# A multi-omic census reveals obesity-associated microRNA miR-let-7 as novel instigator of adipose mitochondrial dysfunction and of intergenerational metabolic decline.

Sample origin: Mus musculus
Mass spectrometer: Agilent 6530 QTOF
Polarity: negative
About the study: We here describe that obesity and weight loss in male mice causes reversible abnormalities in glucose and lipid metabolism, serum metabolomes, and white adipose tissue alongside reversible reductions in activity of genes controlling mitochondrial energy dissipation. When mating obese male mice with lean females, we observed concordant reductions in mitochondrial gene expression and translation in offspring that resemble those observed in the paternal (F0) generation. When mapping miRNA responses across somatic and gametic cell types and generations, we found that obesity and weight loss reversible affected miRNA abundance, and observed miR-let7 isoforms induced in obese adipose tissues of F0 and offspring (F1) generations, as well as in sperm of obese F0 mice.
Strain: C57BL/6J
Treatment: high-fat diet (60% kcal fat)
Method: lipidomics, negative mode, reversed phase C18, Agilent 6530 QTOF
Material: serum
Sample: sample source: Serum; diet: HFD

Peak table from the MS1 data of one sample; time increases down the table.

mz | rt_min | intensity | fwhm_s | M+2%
271.090 | 11.17 | 1.1e3 | 3 | -
297.086 | 11.17 | 2.0e3 | 142 | -
294.184 | 11.17 | 1.4e3 | 16 | -
254.223 | 11.17 | 1.4e3 | 13 | -
396.993 | 11.17 | 1.2e3 | 5 | -
456.021 | 11.17 | 1.1e3 | 8 | -
311.172 | 11.18 | 3.0e3 | 38 | -
227.204 | 11.18 | 2.1e3 | 33 | -
240.101 | 11.18 | 2.0e3 | 38 | -
352.216 | 11.18 | 1.8e3 | 37 | -
340.128 | 11.18 | 1.8e3 | 31 | -
529.022 | 11.18 | 1.4e3 | 9 | -
629.018 | 11.18 | 1.2e3 | 38 | -
520.909 | 11.18 | 1.1e3 | 4 | -
292.203 | 11.18 | 1.1e3 | 14 | -
240.982 | 11.19 | 2.2e3 | 28 | -
395.391 | 11.19 | 1.1e3 | 16 | -
367.022 | 11.20 | 1.2e3 | 4 | -
554.008 | 11.20 | 1.1e3 | 3 | -
382.015 | 11.21 | 3.2e3 | 159 | -
421.165 | 11.21 | 2.1e3 | 8 | -
381.231 | 11.21 | 1.4e3 | 13 | -
142.120 | 11.21 | 1.4e3 | 21 | -
297.248 | 11.21 | 1.3e3 | 12 | -
827.002 | 11.21 | 1.3e3 | 20 | -
335.222 | 11.21 | 1.2e3 | 11 | -
226.004 | 11.21 | 1.2e3 | 5 | -
171.138 | 11.21 | 1.2e3 | 16 | -
381.378 | 11.21 | 1.1e3 | 4 | -
134.050 | 11.22 | 1.9e3 | 58 | -
284.272 | 11.22 | 1.5e3 | 4 | -
261.142 | 11.22 | 1.1e3 | 4 | -
203.033 | 11.22 | 1.9e3 | 14 | -
581.396 | 11.22 | 1.3e3 | 37 | -
382.136 | 11.22 | 1.3e3 | 22 | -
930.983 | 11.22 | 1.2e3 | 74 | -
169.067 | 11.22 | 1.1e3 | 14 | -
203.104 | 11.22 | 1.1e3 | 19 | -
155.007 | 11.23 | 3.2e3 | 12 | -
375.183 | 11.23 | 2.2e3 | 14 | -
